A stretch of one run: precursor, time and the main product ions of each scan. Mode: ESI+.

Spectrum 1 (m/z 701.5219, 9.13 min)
699.473;100.00
369.075;87.21
425.140;80.50
698.468;75.35
367.062;70.37
698.967;68.52
481.201;65.57
423.128;63.66
687.477;61.63
175.133;57.35
555.273;51.16
337.104;49.57
699.972;49.25
349.054;48.50
351.075;38.25
117.090;35.50
233.173;35.27
365.130;34.32
679.466;32.93
447.307;25.68
261.103;24.83
505.341;24.83
87.046;22.60
482.211;20.79
611.341;19.94
352.072;19.82
291.725;19.50
479.188;19.29
309.224;19.18
680.459;19.08
553.266;17.80
423.082;17.06
157.102;16.74
480.190;16.62
368.064;16.42
495.357;16.30

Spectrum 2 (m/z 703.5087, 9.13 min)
365.133;100.00
701.446;82.18
425.144;81.10
369.082;65.48
367.066;53.22
351.073;46.36
687.481;45.21
611.347;44.60
117.091;41.63
175.131;41.53
233.174;37.13
688.482;33.81
424.128;32.74
423.124;31.69
700.467;30.98
426.154;26.34
481.205;22.91
313.188;20.72
291.219;20.46
701.561;17.65
700.975;16.42
700.517;15.71
370.086;15.54
157.120;14.93
540.474;14.75
505.336;14.40
377.322;14.22
378.330;14.22
657.434;14.14
229.148;13.61
555.276;13.61
373.275;13.26
163.074;13.17
687.419;12.73
563.377;12.55
244.168;12.47

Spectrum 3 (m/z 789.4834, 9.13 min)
789.491;100.00
365.135;25.32
184.070;19.27
787.543;14.44
785.542;14.27
291.189;14.20
383.062;12.59
785.474;12.42
449.321;11.53
786.560;10.40
169.157;10.32
445.236;9.76
199.148;9.52
243.086;9.52
355.269;9.19
609.468;9.19
786.458;9.03
351.259;8.47
787.406;8.47
163.083;8.31
338.111;8.31
164.919;8.23
658.445;8.15
325.202;8.06
283.167;7.90
357.340;7.90
579.352;7.90
105.036;7.82
473.318;7.58
555.408;7.50
786.404;7.50
368.295;7.26
315.183;7.18
417.283;7.18
643.337;6.93
775.532;6.93

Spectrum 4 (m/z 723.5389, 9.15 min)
721.377;100.00
175.132;30.47
233.177;22.64
117.092;20.26
115.077;18.35
721.484;14.27
291.212;14.09
723.539;12.49
227.200;11.04
407.301;10.76
703.494;9.64
186.124;9.55
315.287;8.80
99.080;8.42
721.581;8.05
389.249;8.00
337.101;7.86
177.110;7.58
709.508;7.11
523.384;6.93
558.424;6.93
465.331;5.94
483.362;5.85
371.236;5.80
719.514;5.80
109.100;5.52
173.079;5.52
680.455;5.29
203.143;5.15
508.441;5.15
113.025;5.10
221.156;5.10
377.199;5.05
320.235;4.96
305.197;4.87
330.306;4.87

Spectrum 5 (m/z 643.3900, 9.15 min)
643.391;100.00
641.451;25.85
133.090;10.74
319.176;8.53
640.456;8.30
183.120;8.12
283.009;6.27
278.103;5.95
337.104;5.95
487.343;5.91
640.874;5.59
179.069;5.37
137.135;5.19
640.343;5.19
349.184;5.10
313.015;5.01
389.252;4.92
451.269;4.92
247.203;4.87
631.745;4.87
177.020;4.78
394.163;4.78
149.056;4.69
317.169;4.64
87.037;4.56
219.029;4.56
326.199;4.56
347.182;4.51
311.002;4.46
499.359;4.46
267.048;4.33
227.121;4.28
253.201;4.28
625.444;4.28
167.107;4.24
556.052;4.20

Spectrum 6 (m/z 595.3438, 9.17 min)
595.343;100.00
539.280;16.33
465.208;4.47
540.284;3.88
257.029;1.93
483.222;1.88
466.212;1.69
259.034;1.60
593.330;1.53
258.034;1.46
493.279;1.23
409.143;1.16
521.281;1.03
199.132;0.84
592.396;0.83
541.291;0.82
484.223;0.77
260.036;0.75
165.124;0.71
297.279;0.70
537.268;0.68
195.124;0.65
97.076;0.57
310.309;0.57
109.100;0.52
421.347;0.51
161.134;0.51

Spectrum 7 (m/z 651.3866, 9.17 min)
278.987;100.00
337.104;42.87
335.051;25.46
297.000;24.50
207.003;23.95
250.994;20.72
232.989;19.52
409.123;16.75
353.061;16.09
338.106;9.33
649.412;7.22
595.341;7.17
263.070;6.30
269.013;6.12
649.333;5.24
251.999;5.21
293.034;5.18
188.991;5.14
649.465;4.83
279.989;4.80
649.369;4.37
260.981;4.27
229.148;4.14
261.049;3.86
420.178;3.61
371.246;3.31
179.014;3.20
280.993;3.13
337.259;3.05
465.194;2.90
423.274;2.75
298.003;2.69
307.055;2.69
577.286;2.67
277.190;2.64
354.068;2.62

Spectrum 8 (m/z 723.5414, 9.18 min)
175.133;100.00
233.173;71.83
721.377;61.87
117.090;47.07
291.215;28.71
621.423;24.39
407.300;22.34
215.164;21.52
186.125;21.00
349.260;17.43
157.123;15.73
542.436;14.21
271.262;13.75
563.384;13.04
283.203;12.51
389.251;12.28
581.429;11.11
101.094;11.05
137.105;10.82
482.369;10.47
721.468;9.77
115.075;9.30
335.258;9.30
197.114;9.18
397.260;9.01
204.151;8.65
234.182;8.65
215.142;8.36
408.302;8.36
328.746;8.25
118.100;8.01
465.337;7.78
558.423;7.60
523.373;7.43
309.225;7.25
244.164;7.19

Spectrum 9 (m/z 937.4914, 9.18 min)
595.344;100.00
596.351;38.53
597.351;10.52
365.138;9.48
593.331;7.66
509.240;5.40
293.204;4.31
283.154;4.25
672.913;3.64
596.293;3.47
934.577;3.47
411.214;3.18
813.510;3.09
149.061;2.98
374.353;2.98
339.704;2.95
521.317;2.95
566.301;2.89
933.540;2.89
935.532;2.69
333.192;2.57
89.057;2.54
137.104;2.51
523.285;2.51
463.366;2.49
598.287;2.49
879.495;2.49
337.096;2.46
366.916;2.46
227.120;2.43
284.261;2.43
417.084;2.43
324.257;2.40
487.299;2.40
596.230;2.40
934.460;2.37

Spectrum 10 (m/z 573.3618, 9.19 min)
257.028;100.00
171.027;30.20
211.023;28.22
239.020;13.43
183.027;11.59
165.019;9.20
167.031;7.66
258.028;7.47
243.014;6.96
571.411;6.32
227.089;5.61
209.008;5.08
229.036;4.78
275.038;4.55
253.069;4.31
240.023;4.29
193.010;4.14
215.017;4.14
153.015;3.97
317.083;3.88
261.104;3.86
365.128;3.37
337.108;3.31
209.082;3.18
571.330;2.90
175.156;2.82
184.035;2.82
185.042;2.80
299.077;2.63
258.059;2.56
149.060;2.54
205.079;2.52
94.075;2.48
169.013;2.35
172.034;2.28
212.026;2.11

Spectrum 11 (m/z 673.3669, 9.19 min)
673.366;100.00
407.204;50.63
617.309;15.31
408.207;12.67
149.058;6.93
487.162;5.99
279.118;5.73
671.487;4.35
499.245;4.09
543.226;4.00
618.308;3.83
279.990;3.72
278.988;3.59
233.072;3.41
571.302;3.09
321.022;3.02
277.069;2.62
351.130;2.56
599.302;2.56
293.021;2.32
466.330;2.23
233.169;2.16
228.165;2.10
153.122;2.08
351.284;2.08
571.343;2.06
286.258;2.04
409.207;2.01
177.026;1.93
339.052;1.92
353.194;1.90
670.370;1.90
199.146;1.86
285.268;1.84
190.111;1.82
343.157;1.81

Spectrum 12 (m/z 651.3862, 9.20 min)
278.988;100.00
337.102;67.72
207.004;25.22
296.999;16.55
250.996;13.59
335.052;12.59
353.061;9.59
232.981;9.50
409.125;9.36
649.424;9.23
279.989;7.67
260.973;6.54
280.995;4.91
291.197;4.74
208.001;4.47
593.294;4.29
269.003;4.03
204.988;3.73
649.313;3.73
89.060;3.49
339.109;3.49
345.108;3.43
261.225;3.38
478.352;3.29
327.261;3.20
648.455;3.14
465.188;3.11
149.093;2.96
169.126;2.87
483.367;2.84
225.072;2.81
381.152;2.78
199.010;2.69
633.410;2.69
279.035;2.66
177.167;2.64

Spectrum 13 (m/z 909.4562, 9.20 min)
595.344;100.00
596.349;37.55
593.329;26.49
673.362;14.56
674.374;10.60
133.089;9.90
891.621;9.32
149.040;8.30
265.167;8.24
207.106;8.04
906.952;7.66
281.220;7.47
177.110;7.41
587.405;7.41
906.607;7.41
93.069;7.03
211.127;6.90
337.114;6.90
590.725;6.90
582.330;6.64
536.442;6.51
196.123;6.38
296.192;6.38
531.389;6.20
291.151;6.13
105.041;6.07
889.636;6.00
594.340;5.87
434.304;5.81
473.434;5.81
173.136;5.75
345.199;5.68
501.418;5.62
622.422;5.62
907.634;5.62
581.331;5.55

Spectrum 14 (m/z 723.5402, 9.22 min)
175.133;100.00
233.173;79.59
117.092;62.79
291.217;40.04
407.300;36.28
157.122;35.21
721.370;27.91
389.250;27.32
447.289;27.32
505.338;26.59
542.440;26.46
349.255;26.37
465.341;24.24
115.074;24.15
215.162;20.24
621.415;18.49
367.271;18.15
262.194;16.44
302.203;15.76
679.462;15.58
186.124;14.15
108.087;13.94
617.466;12.50
616.458;12.02
159.138;11.95
425.312;11.95
483.346;11.03
204.158;10.58
251.183;10.21
558.429;10.10
309.226;10.07
622.419;9.93
273.197;9.48
87.046;9.45
540.405;9.25
563.375;9.14

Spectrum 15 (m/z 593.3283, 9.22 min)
593.329;100.00
257.027;61.57
537.262;32.79
539.286;10.70
519.258;8.89
239.024;8.54
481.202;8.22
258.034;8.11
591.327;8.01
538.265;7.78
211.023;6.99
591.409;6.51
465.204;5.09
199.132;4.65
275.047;4.40
463.208;3.96
493.264;3.89
391.203;3.84
540.284;3.78
139.113;3.47
251.123;3.34
521.277;3.24
227.193;3.10
111.053;3.01
319.150;2.92
241.023;2.87
149.133;2.80
321.166;2.73
209.004;2.69
171.137;2.52
256.012;2.52
491.260;2.45
165.026;2.43
210.000;2.43
259.038;2.43
317.144;2.41

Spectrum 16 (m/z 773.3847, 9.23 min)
773.385;100.00
771.592;15.87
643.258;10.72
527.229;10.60
771.549;10.30
717.331;10.13
184.069;7.87
770.619;7.70
769.554;7.64
487.177;7.22
294.251;6.93
771.439;6.93
615.248;6.87
292.241;6.69
451.241;6.57
770.508;6.57
431.102;6.51
305.156;6.40
141.066;6.27
149.132;6.27
537.529;6.27
212.181;6.16
135.088;6.04
155.104;6.04
270.189;5.92
455.342;5.86
644.265;5.86
133.087;5.80
247.204;5.57
179.073;5.45
315.095;5.45
262.991;5.39
233.210;5.33
471.186;5.27
700.351;5.27
346.145;5.21

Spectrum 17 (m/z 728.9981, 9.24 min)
729.000;100.00
175.132;31.75
447.291;29.38
117.091;26.50
389.255;24.86
233.177;20.99
291.216;20.21
215.145;19.63
244.165;18.42
186.123;16.80
505.339;16.38
726.026;16.03
563.377;15.39
331.206;12.80
302.207;12.38
564.384;10.75
680.465;10.73
273.187;10.01
390.254;9.10
157.122;9.07
157.103;9.03
621.415;8.80
448.294;8.53
679.457;8.34
726.517;8.09
99.080;6.74
197.113;6.51
570.474;5.87
726.569;5.65
206.142;5.55
313.200;5.50
315.284;5.38
445.271;5.35
251.186;5.21
725.403;5.15
725.484;4.83

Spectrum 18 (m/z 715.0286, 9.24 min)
175.132;100.00
233.174;77.69
117.093;50.05
556.455;46.39
291.213;45.73
425.310;30.96
251.182;24.65
115.076;24.49
711.420;22.07
712.545;21.08
349.259;18.09
389.250;17.09
157.127;16.26
407.302;15.01
712.508;14.44
557.448;13.78
523.257;13.61
563.388;13.53
508.370;13.37
329.190;13.28
234.179;13.02
712.427;12.95
309.220;12.45
713.422;12.04
678.477;11.79
255.156;11.70
189.113;11.62
292.219;11.37
367.271;11.37
299.730;11.29
439.133;11.21
711.509;11.12
423.231;10.79
313.197;10.71
123.118;10.62
173.112;10.62

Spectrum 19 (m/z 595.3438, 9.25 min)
595.344;100.00
593.326;48.56
537.264;19.27
593.470;11.90
539.276;11.19
239.144;7.46
199.131;7.30
538.285;7.30
593.436;6.51
493.279;6.34
187.147;5.89
540.293;5.51
116.060;5.26
227.161;5.14
227.204;5.10
143.075;4.73
483.221;4.68
143.107;4.39
139.083;4.35
110.110;4.19
258.046;4.19
259.010;4.15
109.099;4.10
199.168;4.02
320.229;3.90
337.095;3.85
190.189;3.73
211.016;3.73
265.143;3.73
215.187;3.56
231.042;3.44
264.263;3.40
93.069;3.36
134.089;3.32
310.328;3.27
311.236;3.27

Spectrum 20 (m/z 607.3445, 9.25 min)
607.344;100.00
605.326;24.40
551.287;19.14
605.489;12.39
605.400;10.68
283.241;8.75
477.205;8.75
161.129;8.38
479.260;8.38
175.110;7.94
327.301;7.94
133.081;7.71
256.223;7.42
578.381;7.27
495.215;7.20
439.182;7.05
451.335;7.05
497.192;6.98
237.185;6.90
241.194;6.90
135.118;6.82
380.358;6.75
171.094;6.68
272.018;6.68
383.204;6.60
206.990;6.45
261.048;6.16
388.258;6.16
262.055;6.08
147.040;6.01
209.081;6.01
193.124;5.94
539.339;5.94
508.259;5.71
307.184;5.64
338.142;5.64

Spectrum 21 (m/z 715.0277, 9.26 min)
175.133;100.00
117.090;86.52
556.456;52.05
115.075;49.29
291.212;49.29
233.172;43.19
712.546;32.54
349.263;29.64
425.309;23.97
401.223;23.30
523.245;22.34
447.290;21.59
367.274;19.14
712.403;16.67
711.488;15.11
701.496;14.44
711.530;13.77
135.100;13.62
186.126;13.26
166.128;13.11
495.178;13.02
383.250;12.59
466.339;12.36
542.401;12.36
483.364;11.77
679.457;11.24
262.196;10.94
309.222;10.65
556.417;10.50
713.521;10.50
244.162;10.28
157.114;10.13
465.337;9.75
657.484;9.61
331.196;9.53
677.453;9.38

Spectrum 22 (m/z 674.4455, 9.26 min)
305.062;100.00
323.071;81.98
407.202;76.66
379.139;44.48
435.196;38.77
333.131;30.96
277.073;30.71
251.126;29.64
380.138;24.62
306.071;20.18
617.309;19.35
324.077;18.91
249.076;16.49
295.078;16.31
305.138;15.48
436.211;14.84
279.118;14.78
351.142;13.51
217.046;12.12
512.426;11.55
337.104;11.10
543.238;11.10
327.188;10.28
618.317;9.83
205.090;9.77
515.232;9.77
429.231;9.52
510.269;9.45
223.056;9.39
408.217;9.20
437.206;9.08
509.273;8.88
671.479;8.50
353.199;7.81
513.422;7.81
333.201;7.68

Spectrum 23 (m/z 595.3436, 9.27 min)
595.344;100.00
593.328;43.82
539.273;16.81
133.092;14.72
199.126;14.72
157.120;10.94
135.119;10.13
257.030;9.99
592.491;9.99
227.244;8.58
491.262;8.58
593.447;8.37
217.010;8.03
131.072;7.90
541.282;7.90
227.207;7.56
239.018;7.50
200.865;7.29
277.174;7.03
266.277;6.88
365.342;6.88
283.262;6.82
347.298;6.75
143.106;6.68
97.075;6.55
235.204;6.48
267.221;6.28
197.130;6.08
233.023;6.08
281.135;5.87
549.379;5.87
123.115;5.74
538.338;5.74
493.280;5.67
593.254;5.60
243.156;5.47

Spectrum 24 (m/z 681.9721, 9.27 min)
679.399;100.00
680.406;43.75
365.138;9.98
337.106;7.02
203.127;6.93
233.176;5.48
157.122;3.74
366.133;3.72
401.221;3.50
87.046;3.38
271.078;3.35
662.601;2.66
253.069;2.57
175.134;2.47
509.405;2.36
457.283;2.32
327.143;2.13
345.153;2.09
261.170;2.03

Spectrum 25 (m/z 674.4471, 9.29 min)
323.074;100.00
305.064;72.66
379.138;71.34
277.067;52.59
333.129;35.89
435.195;34.94
407.199;26.83
671.476;24.12
324.075;22.42
249.073;17.50
509.277;16.83
339.074;16.61
380.138;16.39
453.211;16.10
279.123;15.95
259.057;14.56
223.058;11.40
315.226;10.07
361.195;9.56
389.166;9.41
205.098;9.12
323.035;8.97
306.075;8.61
617.292;8.45
189.113;8.38
363.218;8.38
463.250;8.38
429.234;8.23
408.203;8.16
187.082;8.09
206.095;8.01
281.036;8.01
261.166;7.94
398.168;7.57
541.278;7.50
277.138;7.43

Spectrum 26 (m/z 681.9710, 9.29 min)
679.404;100.00
680.404;58.15
365.134;22.45
337.101;15.36
271.080;15.03
345.152;12.79
401.214;12.01
289.093;8.58
175.131;7.46
366.131;7.20
233.176;7.18
87.044;7.06
203.127;6.96
457.279;6.09
117.089;5.90
215.019;5.07
309.132;4.93
402.219;4.91
678.382;3.97
475.291;3.87
229.139;3.79
509.402;3.59
681.975;3.24
435.282;3.20
507.369;3.18
111.118;3.16
199.132;3.14
327.139;3.08
623.418;3.06
234.182;2.98
233.028;2.94
285.101;2.90
338.227;2.76
679.304;2.76
197.009;2.68
159.135;2.62

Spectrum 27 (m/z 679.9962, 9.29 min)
365.133;100.00
337.101;39.00
677.380;27.56
233.174;26.82
117.092;22.80
157.124;21.04
203.134;18.40
366.136;18.03
678.373;16.65
197.011;15.40
258.164;14.95
261.170;12.39
662.604;12.24
186.125;11.73
229.022;11.73
510.408;11.44
662.461;11.21
678.454;11.07
171.137;10.92
401.228;10.77
309.276;10.70
475.285;10.56
345.149;10.48
491.366;10.19
466.371;9.38
623.324;9.23
677.923;9.09
271.081;8.94
279.172;8.94
528.356;8.94
148.119;8.87
221.150;8.79
247.176;8.79
389.249;8.79
468.334;8.65
233.021;8.28

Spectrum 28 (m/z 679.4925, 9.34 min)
365.135;100.00
677.379;37.79
337.102;24.32
338.101;15.91
313.193;14.69
677.481;14.22
459.322;13.84
319.212;13.00
662.611;13.00
516.465;12.82
337.273;11.98
315.212;11.79
139.111;11.60
157.113;11.04
309.280;11.04
417.241;11.04
101.058;10.85
183.065;10.66
117.091;9.82
312.196;9.82
367.271;9.82
475.184;9.54
676.419;9.54
642.477;9.45
237.178;9.36
677.547;9.36
301.225;9.26
291.222;9.17
493.337;9.17
407.296;9.08
177.103;8.98
261.218;8.89
663.625;8.89
473.268;8.70
175.136;8.61
339.258;8.61

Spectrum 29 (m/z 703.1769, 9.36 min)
540.465;100.00
541.462;39.38
701.467;30.15
701.358;26.90
701.502;25.27
233.176;22.25
505.326;20.75
377.318;18.70
115.076;17.99
447.298;17.44
215.160;16.10
234.187;15.87
291.222;15.71
563.371;15.15
621.426;14.37
367.258;13.26
313.197;12.63
157.125;12.23
117.094;11.52
331.204;11.36
616.460;10.74
700.446;10.74
315.287;10.42
180.114;10.26
640.418;10.10
649.466;9.94
700.505;9.94
231.155;9.71
480.351;9.55
279.070;9.47
369.080;9.47
198.119;9.31
699.479;9.16
349.076;9.08
679.453;9.08
283.261;9.00

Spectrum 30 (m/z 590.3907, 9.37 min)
257.030;100.00
183.025;29.35
239.013;19.29
587.411;18.35
309.279;17.97
395.363;17.79
109.103;17.13
211.024;15.05
240.023;11.10
149.054;10.53
97.102;9.88
139.033;9.59
304.186;9.50
445.309;8.94
137.137;8.65
134.092;8.56
277.189;8.18
155.105;7.90
275.043;7.90
161.133;7.81
149.095;7.62
156.101;7.62
231.172;7.43
237.017;7.43
123.115;7.34
199.126;7.34
252.172;7.15
258.027;7.15
212.027;7.06
369.150;6.68
272.257;6.59
501.343;6.59
317.160;6.49
275.008;6.40
257.113;6.30
588.436;6.30

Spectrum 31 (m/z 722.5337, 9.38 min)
115.075;100.00
233.172;90.49
117.091;47.19
175.134;42.54
157.121;38.90
405.290;26.61
133.089;25.85
585.407;22.95
289.201;21.87
331.250;20.48
503.318;20.37
720.467;20.26
273.188;19.07
505.337;18.42
191.125;16.80
116.078;16.06
185.115;15.73
350.748;15.73
214.140;15.52
485.307;15.52
387.239;15.30
719.500;14.55
347.249;14.11
311.180;13.90
243.158;13.79
621.337;13.79
720.923;13.25
292.229;13.03
531.365;12.82
715.520;12.82
231.170;12.39
720.624;12.39
251.182;12.28
719.462;12.28
298.714;11.64
315.282;11.42

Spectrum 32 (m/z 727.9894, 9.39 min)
727.990;100.00
115.075;37.90
725.514;30.77
329.193;28.66
186.123;28.53
563.380;27.48
677.454;23.51
621.419;23.38
175.133;22.72
311.188;22.32
272.178;21.93
233.179;21.65
505.331;20.48
543.346;20.20
725.563;20.20
372.232;20.07
445.266;19.03
586.424;19.03
157.124;18.49
678.437;18.10
447.289;17.70
463.195;17.70
197.230;17.44
389.253;17.44
623.349;16.65
387.232;16.11
433.346;16.11
261.219;15.85
244.167;15.72
273.178;15.72
585.400;14.26
371.240;14.14
725.402;14.14
197.115;14.00
185.116;13.47
117.090;13.35

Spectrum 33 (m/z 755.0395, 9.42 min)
233.174;100.00
175.132;86.62
117.091;81.25
291.212;40.58
157.120;39.55
755.032;36.23
186.121;35.86
115.076;32.69
407.297;23.62
447.286;21.63
563.367;20.98
159.137;19.54
215.161;19.06
523.384;17.87
752.537;17.66
679.473;17.40
244.169;16.75
503.309;16.48
752.376;16.16
204.153;15.14
389.253;12.94
234.176;12.88
465.339;12.51
206.140;12.18
418.283;11.97
331.205;11.81
310.231;11.76
309.227;11.70
747.041;11.22
235.155;11.16
313.194;10.89
251.180;10.68
99.084;10.58
737.497;10.52
504.325;10.47
506.329;10.14

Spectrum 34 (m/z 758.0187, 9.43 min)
758.018;100.00
233.173;32.84
560.505;23.75
175.135;23.69
389.247;16.77
117.092;16.61
505.334;16.11
755.562;15.12
563.374;14.82
621.427;14.42
143.106;14.32
273.185;14.27
115.077;13.02
722.551;12.92
186.123;12.87
679.455;12.62
576.490;12.22
215.145;12.12
244.168;11.97
447.299;11.97
561.501;11.13
755.424;10.38
756.448;10.32
313.204;10.23
177.112;9.08
395.369;8.93
543.491;8.68
371.025;8.28
243.211;8.13
302.706;8.03
118.097;7.83
546.486;7.38
506.346;7.24
542.492;7.18
723.569;6.98
577.503;6.88

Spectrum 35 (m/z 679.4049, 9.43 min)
679.403;100.00
677.381;32.69
365.131;19.96
321.054;14.27
621.325;11.33
677.476;9.84
337.105;8.07
366.140;7.70
423.215;6.90
303.049;6.67
314.272;6.02
278.242;5.97
184.147;5.78
676.430;5.41
381.222;5.04
127.111;4.99
260.258;4.99
495.333;4.90
663.620;4.85
85.099;4.80
377.217;4.76
109.103;4.53
187.151;4.53
297.291;4.48
364.245;4.39
371.245;4.10
506.360;4.10
313.180;4.06
213.116;4.01
227.165;3.78
165.123;3.73
367.254;3.73
311.306;3.68
158.966;3.64
487.344;3.64
157.085;3.59

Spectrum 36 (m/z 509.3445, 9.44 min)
509.348;100.00
507.362;32.40
138.090;21.68
105.067;16.28
400.308;9.88
191.174;9.70
120.088;8.23
506.357;8.14
285.212;7.96
235.045;7.78
448.421;7.78
121.064;7.59
356.361;7.50
160.118;7.32
365.125;7.32
139.077;7.23
231.065;6.49
193.122;6.40
451.332;6.22
193.080;5.76
505.353;5.67
207.133;5.31
506.393;5.22

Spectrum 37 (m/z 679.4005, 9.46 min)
679.402;100.00
365.134;30.74
677.394;25.39
677.461;20.08
337.103;12.08
624.348;10.85
338.109;10.66
141.120;10.47
227.129;9.12
212.125;7.64
296.252;7.58
413.341;7.39
676.375;7.27
492.339;7.15
323.084;7.09
149.062;6.59
201.162;6.47
663.617;6.35
261.129;6.29
676.453;6.16
183.062;6.10
631.449;6.10
213.117;6.04
82.948;5.98
85.111;5.85
237.080;5.79
331.050;5.67
257.160;5.55
296.080;5.55
441.211;5.55
423.255;5.36
153.087;5.30
255.168;5.30
140.067;5.18
199.091;5.18
446.256;5.18

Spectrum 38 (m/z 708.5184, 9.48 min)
705.381;100.00
706.383;65.48
705.452;10.68
117.090;7.42
365.133;6.88
319.211;6.57
706.500;5.50
706.147;5.15
708.516;5.13
207.108;5.11
706.816;4.94
175.137;4.60
145.086;3.87
475.300;3.62
417.255;3.52
679.447;3.52
704.545;3.52
477.258;3.41
273.205;3.21
465.340;3.11
133.088;3.06
390.288;3.06
115.074;3.02
249.183;2.97
87.046;2.94
258.172;2.80
454.313;2.80
425.258;2.72
429.278;2.72
148.083;2.70
203.130;2.67
372.268;2.63
674.497;2.55
227.125;2.51
648.412;2.43
676.526;2.43

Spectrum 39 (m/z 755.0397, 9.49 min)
175.132;100.00
233.175;83.45
117.092;75.15
186.124;67.38
291.216;61.62
215.145;49.22
157.121;37.77
447.289;35.30
389.250;34.16
273.185;31.59
505.336;29.00
737.499;27.12
157.104;26.46
407.297;26.27
244.163;26.10
349.258;25.44
755.035;24.54
621.416;24.35
563.372;23.94
115.075;23.32
99.080;21.63
679.458;20.48
367.266;17.40
331.226;16.17
204.152;14.59
302.207;14.18
448.300;13.61
360.251;13.39
309.226;12.96
616.455;12.26
564.376;12.18
558.413;12.04
425.312;11.93
262.193;11.44
680.461;11.44
500.377;11.36

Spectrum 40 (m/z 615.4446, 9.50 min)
615.443;100.00
613.461;17.13
305.193;5.89
425.345;5.46
201.164;5.22
321.241;4.55
613.074;4.55
312.299;4.31
369.237;4.27
307.254;4.11
313.292;4.07
311.279;4.03
612.413;4.03
183.135;3.88
247.214;3.88
398.385;3.88
167.132;3.72
610.259;3.72
420.303;3.60
135.083;3.52
296.237;3.48
307.161;3.28
204.085;3.24
428.335;3.24
301.176;3.09
138.050;2.93
125.131;2.89
598.455;2.89
221.120;2.81
354.976;2.73
397.344;2.65
155.107;2.61
277.098;2.61
383.236;2.57
299.267;2.53
325.208;2.45

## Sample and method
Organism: Homo sapiens
MS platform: maXis
Study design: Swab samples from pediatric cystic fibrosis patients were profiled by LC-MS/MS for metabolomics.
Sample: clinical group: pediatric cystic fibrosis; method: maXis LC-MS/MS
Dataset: Pediatric CF samples
